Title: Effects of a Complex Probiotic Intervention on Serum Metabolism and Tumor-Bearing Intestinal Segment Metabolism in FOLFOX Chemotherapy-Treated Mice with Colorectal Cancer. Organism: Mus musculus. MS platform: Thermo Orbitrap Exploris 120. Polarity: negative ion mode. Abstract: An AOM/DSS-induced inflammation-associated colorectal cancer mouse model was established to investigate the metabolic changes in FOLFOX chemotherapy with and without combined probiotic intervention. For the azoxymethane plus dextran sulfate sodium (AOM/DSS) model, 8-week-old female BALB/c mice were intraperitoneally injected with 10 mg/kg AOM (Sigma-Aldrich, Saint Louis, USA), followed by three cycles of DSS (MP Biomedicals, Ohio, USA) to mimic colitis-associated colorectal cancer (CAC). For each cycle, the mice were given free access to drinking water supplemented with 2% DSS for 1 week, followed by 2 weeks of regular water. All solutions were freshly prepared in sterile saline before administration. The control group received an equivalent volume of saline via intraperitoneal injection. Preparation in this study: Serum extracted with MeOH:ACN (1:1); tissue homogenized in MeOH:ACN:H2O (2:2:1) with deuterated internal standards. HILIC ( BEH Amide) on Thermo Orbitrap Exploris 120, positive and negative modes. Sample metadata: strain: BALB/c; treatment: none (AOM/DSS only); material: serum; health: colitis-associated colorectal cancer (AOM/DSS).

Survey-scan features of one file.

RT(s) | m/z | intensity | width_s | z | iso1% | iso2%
182 | 216.077 | 3.3e4 | 6 | - | - | -
182 | 494.852 | 3.2e4 | 4 | - | - | -
183 | 294.118 | 9.2e5 | 4 | 1 | 11 | -
183 | 221.030 | 4.8e5 | 3 | - | - | -
183 | 215.007 | 2.5e5 | 4 | - | - | -
183 | 260.077 | 2.4e5 | 5 | - | - | -
183 | 217.011 | 1.7e5 | 4 | - | - | -
183 | 644.798 | 1.2e5 | 6 | - | - | -
183 | 262.092 | 1.1e5 | 4 | - | - | -
183 | 670.835 | 9.8e4 | 5 | - | - | -
183 | 268.129 | 9.5e4 | 3 | - | - | -
183 | 154.061 | 7.0e4 | 6 | - | - | -
183 | 203.093 | 6.2e4 | 5 | - | - | -
183 | 197.092 | 5.3e4 | 5 | - | - | -
183 | 924.688 | 4.7e4 | 5 | - | - | -
183 | 106.041 | 4.5e4 | 8 | - | - | -
183 | 145.098 | 4.4e4 | 9 | - | - | -
183 | 170.022 | 4.1e4 | 3 | - | - | -
183 | 301.216 | 3.8e4 | 13 | - | - | -
183 | 190.070 | 3.2e4 | 4 | - | - | -
183 | 390.293 | 2.9e4 | 12 | - | - | -
184 | 283.067 | 2.9e5 | 3 | - | - | -
184 | 726.744 | 6.4e4 | 7 | - | - | -
184 | 161.036 | 5.7e4 | 2 | - | - | -
184 | 350.868 | 1.8e5 | 9 | - | - | -
184 | 367.104 | 1.5e5 | 3 | - | - | -
184 | 277.073 | 1.5e5 | 2 | - | - | -
184 | 448.845 | 1.3e5 | 9 | - | - | -
184 | 546.822 | 1.1e5 | 8 | - | - | -
184 | 252.892 | 8.3e4 | 10 | - | - | -
184 | 628.767 | 7.4e4 | 4 | - | - | -
184 | 450.843 | 5.4e4 | 8 | - | - | -
184 | 352.866 | 5.4e4 | 9 | - | - | -
184 | 191.019 | 5.3e4 | 5 | - | - | -
184 | 193.034 | 4.1e4 | 4 | - | - | -
184 | 119.976 | 2.8e4 | 6 | - | - | -
184 | 220.178 | 2.1e4 | 10 | - | - | -
184 | 157.123 | 2.0e4 | 10 | - | - | -
185 | 187.072 | 2.4e5 | 2 | - | - | -
185 | 334.837 | 1.1e5 | 6 | - | - | -
185 | 123.902 | 9.7e4 | 10 | - | - | -
185 | 154.036 | 7.4e4 | 10 | - | - | -
185 | 117.954 | 5.8e4 | 5 | - | - | -
185 | 125.900 | 5.6e4 | 6 | - | - | -
185 | 133.050 | 4.3e4 | 3 | - | - | -
185 | 174.992 | 4.0e4 | 12 | - | - | -
185 | 238.858 | 3.6e4 | 5 | - | - | -
185 | 160.061 | 3.0e4 | 4 | - | - | -
185 | 129.030 | 2.8e4 | 6 | - | - | -
185 | 311.295 | 2.7e4 | 8 | - | - | -
185 | 628.824 | 2.6e4 | 6 | - | - | -
185 | 161.944 | 2.6e4 | 5 | - | - | -
185 | 729.718 | 1.9e4 | 3 | - | - | -
186 | 116.035 | 4.2e5 | 2 | 1 | 4 | -
186 | 236.860 | 1.3e5 | 6 | - | - | -
186 | 432.814 | 7.9e4 | 5 | - | - | -
186 | 530.791 | 6.5e4 | 5 | - | - | -
186 | 103.003 | 4.0e4 | 12 | - | - | -
186 | 162.982 | 3.8e4 | 9 | - | - | -
186 | 336.835 | 3.2e4 | 5 | - | - | -
186 | 254.890 | 2.8e4 | 5 | - | - | -
186 | 590.809 | 2.7e4 | 5 | - | - | -
186 | 434.812 | 2.6e4 | 5 | - | - | -
186 | 532.790 | 2.2e4 | 5 | - | - | -
186 | 710.769 | 2.2e4 | 6 | - | - | -
186 | 643.087 | 2.2e4 | 12 | - | - | -
186 | 574.859 | 2.1e4 | 7 | - | - | -
187 | 296.098 | 7.0e4 | 5 | - | - | -
187 | 216.987 | 4.9e4 | 5 | - | - | -
187 | 158.045 | 4.8e4 | 4 | - | - | -
187 | 380.256 | 4.6e4 | 14 | - | - | -
187 | 591.807 | 4.5e4 | 10 | - | - | -
187 | 217.029 | 3.7e4 | 8 | - | - | -
187 | 353.843 | 3.4e4 | 6 | - | - | -
187 | 395.853 | 3.4e4 | 7 | - | - | -
187 | 549.797 | 2.1e4 | 4 | - | - | -
188 | 162.939 | 5.4e5 | 8 | - | - | -
188 | 474.882 | 6.2e4 | 14 | - | - | -
188 | 376.905 | 6.0e4 | 11 | - | - | -
188 | 493.830 | 4.5e4 | 6 | - | - | -
188 | 530.848 | 4.3e4 | 6 | - | - | -
188 | 432.871 | 3.8e4 | 8 | - | - | -
188 | 575.833 | 3.2e4 | 7 | - | - | -
188 | 612.794 | 3.1e4 | 6 | - | - | -
188 | 173.944 | 2.7e4 | 8 | - | - | -
188 | 318.863 | 2.5e4 | 9 | - | - | -
188 | 416.840 | 2.3e4 | 7 | - | - | -
188 | 514.817 | 2.1e4 | 7 | - | - | -
188 | 451.820 | 2.1e4 | 5 | - | - | -
188 | 306.251 | 2.0e4 | 8 | - | - | -
188 | 196.072 | 1.9e5 | 3 | - | - | -
188 | 278.928 | 4.3e4 | 11 | - | - | -
188 | 334.895 | 4.2e4 | 10 | - | - | -
188 | 164.937 | 3.8e4 | 8 | - | - | -
188 | 325.088 | 3.1e4 | 8 | - | - | -
188 | 477.857 | 2.4e4 | 7 | - | - | -
188 | 495.267 | 2.0e4 | 5 | - | - | -
188 | 220.887 | 1.9e4 | 8 | - | - | -
189 | 242.051 | 3.8e5 | 9 | 1 | 7 | 3
189 | 253.056 | 3.8e4 | 7 | - | - | -
